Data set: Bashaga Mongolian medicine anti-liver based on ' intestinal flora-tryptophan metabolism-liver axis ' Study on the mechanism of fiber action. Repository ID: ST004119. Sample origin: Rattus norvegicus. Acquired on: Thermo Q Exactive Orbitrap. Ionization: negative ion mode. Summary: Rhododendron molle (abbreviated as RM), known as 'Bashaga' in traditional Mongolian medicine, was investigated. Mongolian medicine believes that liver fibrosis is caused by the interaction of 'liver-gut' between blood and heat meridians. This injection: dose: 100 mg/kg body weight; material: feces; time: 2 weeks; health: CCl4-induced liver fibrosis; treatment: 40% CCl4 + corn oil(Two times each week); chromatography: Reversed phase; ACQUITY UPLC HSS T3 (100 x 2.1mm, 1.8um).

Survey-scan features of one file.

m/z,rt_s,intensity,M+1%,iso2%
211.0276,106,1.9e5,-,-
549.1672,106,1.7e5,-,-
503.1616,106,1.7e5,-,-
307.0718,106,1.6e5,-,-
243.0984,106,1.6e5,-,-
285.0220,106,1.6e5,-,-
196.0721,106,1.4e5,-,-
145.0972,106,1.3e5,-,-
239.0227,106,1.2e5,-,-
139.0502,106,1.2e5,-,-
253.0927,106,1.1e5,-,-
193.0169,106,1.1e5,-,-
174.0763,106,1.1e5,-,-
301.1040,106,1.1e5,-,-
269.0336,106,1.0e5,-,-
566.1569,106,1.0e5,-,-
244.0936,106,1.0e5,-,-
200.0670,106,1.0e5,-,-
235.0455,106,9.7e4,-,-
305.1353,106,9.6e4,-,-
152.0108,106,9.6e4,-,-
167.0010,106,9.4e4,-,-
105.0180,106,8.7e4,-,-
234.0186,106,8.7e4,-,-
284.0445,106,8.6e4,-,-
203.0125,106,8.5e4,-,-
318.1305,106,8.5e4,-,-
428.1404,106,8.4e4,-,-
254.0339,106,8.3e4,-,-
519.1566,106,7.9e4,-,-
374.0938,106,7.8e4,-,-
325.0347,106,7.6e4,-,-
311.0985,106,7.5e4,-,-
268.0497,106,7.4e4,-,-
232.0394,106,7.4e4,-,-
236.0230,106,7.3e4,-,-
230.0777,106,7.3e4,-,-
188.0920,106,7.2e4,-,-
225.0988,106,6.9e4,-,-
486.1577,106,6.8e4,-,-
267.0986,106,6.8e4,-,-
252.0988,106,6.7e4,-,-
309.0758,106,6.7e4,-,-
201.0873,106,6.6e4,-,-
383.0519,106,6.4e4,-,-
164.0014,106,6.2e4,-,-
216.0985,106,6.1e4,-,-
310.0136,106,6.0e4,-,-
266.0339,106,5.8e4,-,-
231.0982,106,5.6e4,-,-
253.0024,106,5.6e4,-,-
183.0325,106,5.5e4,-,-
194.0121,106,5.5e4,-,-
327.1305,106,5.2e4,-,-
303.1197,106,5.2e4,-,-
260.0885,106,5.1e4,-,-
291.9888,106,5.0e4,-,-
337.0780,106,4.9e4,-,-
168.0769,106,4.9e4,-,-
174.0399,106,4.8e4,-,-
218.0664,106,4.8e4,-,-
250.0388,106,4.7e4,-,-
193.0710,106,4.7e4,-,-
401.1304,106,4.7e4,-,-
250.0500,106,4.6e4,-,-
251.0770,106,4.5e4,-,-
399.1149,106,4.5e4,-,-
278.0450,106,4.4e4,-,-
289.1042,106,4.4e4,-,-
367.0235,106,4.4e4,-,-
262.0568,106,4.3e4,-,-
292.1038,106,4.1e4,-,-
382.1357,106,4.0e4,-,-
214.0827,106,3.9e4,-,-
245.0776,106,3.9e4,-,-
267.0722,106,3.8e4,-,-
319.1144,106,3.8e4,-,-
184.0719,106,3.8e4,-,-
253.1191,106,3.8e4,-,-
232.0822,106,3.7e4,-,-
439.1568,106,3.7e4,-,-
296.0810,106,3.6e4,-,-
327.0935,106,3.5e4,-,-
219.0506,106,3.5e4,-,-
297.1200,106,3.4e4,-,-
339.0939,106,3.4e4,-,-
343.9945,106,3.3e4,-,-
144.0292,106,3.0e4,-,-
140.0342,106,2.9e4,-,-
186.0763,106,2.8e4,-,-
215.1032,106,2.8e4,-,-
182.0562,109,1.7e5,-,-
264.1452,109,1.3e5,-,-
306.1127,109,9.0e4,-,-
288.1200,109,8.5e4,-,-
473.1511,109,5.8e4,-,-
536.1467,109,4.8e4,-,-
313.1406,109,4.4e4,-,-
299.1360,109,4.3e4,-,-
245.1141,109,3.5e4,-,-
